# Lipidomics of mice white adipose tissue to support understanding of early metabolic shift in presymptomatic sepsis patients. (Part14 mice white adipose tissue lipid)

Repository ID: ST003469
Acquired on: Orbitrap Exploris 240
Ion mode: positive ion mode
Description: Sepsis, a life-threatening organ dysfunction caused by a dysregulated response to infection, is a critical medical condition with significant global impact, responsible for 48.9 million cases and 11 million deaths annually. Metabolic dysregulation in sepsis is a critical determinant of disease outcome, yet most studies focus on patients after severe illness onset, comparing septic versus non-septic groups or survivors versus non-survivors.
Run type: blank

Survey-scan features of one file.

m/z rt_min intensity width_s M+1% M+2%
830.489 13.34 4.6e5 7 - -
793.473 13.34 4.4e5 5 - -
797.028 13.34 4.3e5 7 - -
962.316 13.34 4.2e5 4 - -
809.709 13.34 4.2e5 3 - -
863.137 13.34 4.2e5 6 - -
835.617 13.34 4.1e5 8 - -
950.908 13.34 4.1e5 4 - -
797.467 13.34 4.0e5 5 - -
814.478 13.34 4.0e5 14 - -
769.233 13.34 3.9e5 7 - -
784.021 13.34 3.9e5 3 - -
856.006 13.34 3.8e5 5 - -
817.934 13.34 3.7e5 8 - -
767.677 13.34 3.7e5 7 87 -
814.710 13.34 3.7e5 6 - -
843.623 13.34 3.6e5 13 - -
803.260 13.34 3.5e5 10 - -
807.929 13.34 3.5e5 7 - -
897.660 13.34 3.5e5 7 - -
792.084 13.34 3.4e5 14 - -
951.108 13.34 3.4e5 5 - -
795.429 13.34 3.3e5 4 - -
894.160 13.34 3.3e5 4 - -
1184.377 13.34 3.2e5 5 - -
786.914 13.34 3.2e5 7 135 -
777.685 13.34 3.2e5 7 - -
850.250 13.34 3.1e5 8 - -
877.646 13.34 3.0e5 6 - -
756.226 13.34 2.8e5 9 - -
1198.887 13.34 2.8e5 7 - -
785.917 13.34 2.7e5 7 - -
852.126 13.34 2.7e5 7 - -
874.018 13.34 2.7e5 7 - -
829.277 13.34 2.6e5 4 - -
746.554 13.35 5.4e5 6 - -
846.625 13.35 5.4e5 11 - -
797.588 13.35 5.2e5 9 - -
962.716 13.35 5.0e5 3 - -
974.128 13.35 4.7e5 4 - -
